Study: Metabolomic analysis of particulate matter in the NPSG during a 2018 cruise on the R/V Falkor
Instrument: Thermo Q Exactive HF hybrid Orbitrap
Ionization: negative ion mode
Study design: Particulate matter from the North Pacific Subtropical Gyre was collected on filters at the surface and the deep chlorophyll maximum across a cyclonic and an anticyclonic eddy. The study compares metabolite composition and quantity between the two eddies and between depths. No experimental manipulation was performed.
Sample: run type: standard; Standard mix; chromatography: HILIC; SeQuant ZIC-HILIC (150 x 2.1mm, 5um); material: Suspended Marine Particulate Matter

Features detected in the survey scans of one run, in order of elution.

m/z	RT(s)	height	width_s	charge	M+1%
227.093	56	1.0e5	26	-	-
98.035	57	1.1e5	6	-	-
136.051	58	7.0e5	12	-	-
111.055	58	4.5e5	12	-	-
93.008	58	3.0e5	11	-	-
137.035	58	2.3e5	14	-	-
292.906	58	1.7e5	12	-	-
60.967	58	4.8e5	13	-	-
161.046	58	2.3e5	16	-	-
61.004	58	2.1e5	19	-	-
138.030	58	1.4e5	12	-	-
104.024	58	1.4e5	9	-	-
278.133	58	1.1e5	54	-	-
233.191	58	9.2e4	7	-	-
199.097	59	9.4e4	13	-	-
275.151	59	9.2e4	6	-	-
227.343	61	1.8e5	13	-	-
243.087	61	1.2e5	21	-	-
61.001	62	5.6e5	13	-	-
315.145	62	1.5e5	33	-	-
229.108	62	1.3e5	57	-	-
389.183	62	1.1e5	5	-	-
206.937	62	1.1e5	22	-	-
117.091	64	1.7e5	38	-	-
303.145	64	1.3e5	31	-	-
217.072	64	1.0e5	6	-	-
199.134	64	8.9e4	12	-	-
299.114	64	8.1e4	7	-	-
247.119	65	9.2e4	7	-	-
60.869	66	5.0e5	7	-	-
164.046	66	1.7e5	19	-	-
166.050	66	1.1e5	12	-	-
61.017	67	4.9e5	6	-	-
110.035	67	4.7e5	6	-	-
150.030	67	1.7e5	4	-	-
102.055	67	1.5e5	19	-	-
96.976	67	1.3e5	41	-	-
239.140	67	1.0e5	16	-	-
163.062	68	7.1e5	7	-	-
122.035	68	6.4e5	6	-	-
124.051	68	5.6e5	5	-	-
111.055	68	5.5e5	5	-	-
107.024	68	5.5e5	6	-	-
95.024	68	5.2e5	5	-	-
138.066	68	4.8e5	6	-	-
99.019	68	4.7e5	5	-	-
134.071	68	4.4e5	5	-	-
108.019	68	4.0e5	4	-	-
172.062	68	3.8e5	6	-	-
114.019	68	3.4e5	10	-	-
187.062	68	3.2e5	6	-	-
108.056	68	3.1e5	6	-	-
74.024	68	2.5e5	4	-	-
200.094	68	2.3e5	8	-	-
135.067	68	2.2e5	7	-	-
96.008	68	2.1e5	12	-	-
72.992	68	1.7e5	10	-	-
160.062	68	1.6e5	7	-	-
162.078	68	1.6e5	6	-	-
139.050	68	1.4e5	12	-	-
141.001	68	1.0e5	8	-	-
214.080	68	1.7e5	45	-	-
259.920	68	8.8e4	8	-	-
146.024	69	1.6e5	76	-	-
92.049	69	1.1e5	13	-	-
169.098	70	1.4e5	16	-	-
560.876	70	1.4e5	16	-	-
229.144	70	1.2e5	31	-	-
169.086	70	1.1e5	10	-	-
165.019	70	8.3e4	7	-	-
227.337	71	1.8e5	6	-	-
61.027	72	2.8e5	17	-	-
111.044	72	1.0e5	11	-	-
345.156	72	7.7e4	14	-	-
154.086	72	7.7e4	5	-	-
60.982	73	6.2e5	7	-	-
100.039	73	1.9e5	22	-	-
239.923	73	1.3e5	39	-	-
418.867	73	1.2e5	17	-	-
186.078	75	6.9e5	8	-	-
159.067	75	6.9e5	6	-	-
147.067	75	6.2e5	6	-	-
144.056	75	5.3e5	6	-	-
175.062	75	5.1e5	8	-	-
162.067	75	4.9e5	8	-	-
146.071	75	4.8e5	5	-	-
198.078	75	4.7e5	4	-	-
189.078	75	4.3e5	6	-	-
172.062	75	4.0e5	5	-	-
90.009	75	3.8e5	5	-	-
183.067	75	3.6e5	6	-	-
89.013	75	3.4e5	6	-	-
210.078	75	3.4e5	5	-	-
187.062	75	3.3e5	9	-	-
225.089	75	3.2e5	5	-	-
160.051	75	3.1e5	4	-	-
213.088	75	3.0e5	13	-	-
216.089	75	2.9e5	9	-	-
202.073	75	2.9e5	9	-	-
119.024	75	2.9e5	3	-	-
133.040	75	2.8e5	13	-	-
156.056	75	2.8e5	6	-	-
146.035	75	2.7e5	6	-	-
116.024	75	2.5e5	6	-	-
165.077	75	2.4e5	15	-	-
135.055	75	2.4e5	5	-	-
190.073	75	2.3e5	9	-	-
228.089	75	2.1e5	6	-	-
162.078	75	1.8e5	7	-	-
239.106	75	1.8e5	5	-	-
60.973	75	1.8e5	18	-	-
217.072	75	1.6e5	6	-	-
191.057	75	1.5e5	20	-	-
373.187	75	1.1e5	11	-	-
178.062	75	9.7e4	7	-	-
123.019	75	9.6e4	10	-	-
60.957	76	1.8e5	6	-	-
275.150	76	1.1e5	16	-	-
123.044	76	8.8e4	8	-	-
257.103	77	1.5e5	70	-	-
352.895	77	1.2e5	7	-	-
111.055	78	6.6e5	5	-	-
108.019	78	2.6e5	12	-	-
84.044	78	1.6e5	7	-	-
72.992	78	1.5e5	4	-	-
150.030	78	1.5e5	11	-	-
127.050	78	1.1e5	7	-	-
199.097	78	1.1e5	5	-	-
203.057	78	9.9e4	7	-	-
331.140	79	8.4e4	20	-	-
299.150	79	1.0e5	24	-	-
60.967	80	2.8e5	7	-	-
329.161	80	7.8e4	6	-	-
132.983	81	1.3e5	30	-	-
239.140	83	1.3e5	14	-	-
122.071	84	1.1e5	15	-	-
245.139	84	1.1e5	16	-	-
375.203	85	1.6e5	88	-	-
243.087	85	1.1e5	6	-	-
229.108	86	1.9e5	6	-	-
227.333	86	1.8e5	19	-	-
331.177	86	1.2e5	18	-	-
206.937	86	9.9e4	14	-	-
122.967	87	4.4e5	43	-	-
61.027	87	2.7e5	23	-	-
271.119	87	2.4e5	19	-	-
72.992	87	1.2e5	11	-	-
60.967	88	4.1e5	6	-	-
61.010	88	1.7e5	21	-	-
61.008	88	1.7e5	17	-	-
199.097	88	1.2e5	16	-	-
151.039	88	9.7e4	7	-	-
405.213	88	9.3e4	14	-	-
171.067	89	4.8e5	4	-	-
391.198	89	1.6e5	94	-	-
301.166	89	1.0e5	14	-	-
61.017	90	4.2e5	13	-	-
89.023	90	1.6e5	18	-	-
280.265	90	9.6e4	11	-	-
238.949	90	1.4e5	44	-	-
352.895	90	1.2e5	13	-	-
545.102	91	3.4e5	6	-	-
319.140	91	1.4e5	10	-	-
226.054	91	9.8e4	7	-	-
189.113	91	8.3e4	9	-	-
333.156	92	3.5e5	116	-	-
96.008	92	1.1e5	12	-	-
61.115	93	6.9e5	27	-	-
152.046	93	1.8e5	13	-	-
74.024	93	1.4e5	12	-	-
94.004	93	1.2e5	10	-	-
286.923	93	8.5e4	5	-	-
305.125	94	9.4e4	13	-	-
125.060	94	8.9e4	10	-	-
413.077	95	3.9e5	6	-	-
227.329	95	2.0e5	23	-	-
329.161	95	1.4e5	12	-	-
560.876	95	1.4e5	13	-	-
164.046	95	1.2e5	28	-	-
162.078	95	1.2e5	6	-	-
141.001	95	9.7e4	18	-	-
139.050	95	9.6e4	8	-	-
60.974	96	1.7e5	32	-	-
133.040	96	1.6e5	34	-	-
151.023	96	1.5e5	4	-	-
103.039	96	8.8e4	18	-	-
225.089	97	1.6e5	9	-	-
164.082	97	1.4e5	6	-	-
117.055	97	9.7e4	12	-	-
373.187	97	9.2e4	8	-	-
121.051	98	7.3e5	7	-	-
105.045	98	7.2e5	10	-	-
133.051	98	6.7e5	6	-	-
171.067	98	6.4e5	8	-	-
118.040	98	6.2e5	6	-	-
134.035	98	6.0e5	6	-	-
136.051	98	5.7e5	5	-	-
148.051	98	5.4e5	16	-	-
150.066	98	5.2e5	12	-	-
163.062	98	4.8e5	13	-	-
